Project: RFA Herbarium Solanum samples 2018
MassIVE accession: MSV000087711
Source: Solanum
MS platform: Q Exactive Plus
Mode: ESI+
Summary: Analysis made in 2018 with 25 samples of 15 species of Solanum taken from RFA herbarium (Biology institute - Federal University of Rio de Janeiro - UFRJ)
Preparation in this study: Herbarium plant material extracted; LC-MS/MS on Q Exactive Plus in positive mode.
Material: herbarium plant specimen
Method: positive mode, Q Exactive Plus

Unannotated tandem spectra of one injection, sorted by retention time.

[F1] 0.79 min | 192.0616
(100.025,4)
(105.963,7)
(106.966,4)
(110.009,11)
(128.019,100)
(146.030,23)
(151.035,6)

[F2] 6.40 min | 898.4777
(85.028,13)
(128.070,11)
(136.090,5)
(142.050,6)
(147.065,6)
(163.039,6)
(179.804,5)
(302.920,4)
(502.908,5)
(503.738,5)
(544.319,5)
(898.475,100)

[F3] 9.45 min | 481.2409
(245.063,69)
(259.167,5)
(481.240,100)

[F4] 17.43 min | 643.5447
(69.070,7)
(81.070,24)
(93.070,16)
(95.086,30)
(107.086,19)
(109.101,33)
(119.086,12)
(121.101,32)
(123.117,15)
(133.101,17)
(135.117,27)
(137.133,9)
(145.101,11)
(147.116,21)
(149.132,25)
(159.117,14)
(161.132,15)
(163.148,14)
(173.133,12)
(175.147,16)
(177.163,8)
(187.148,10)
(189.164,8)
(201.163,9)
(203.180,12)
(215.179,10)
(625.533,29)
(643.541,100)

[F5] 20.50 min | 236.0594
(57.070,26)
(59.991,12)
(116.053,73)
(172.115,100)
(236.059,30)
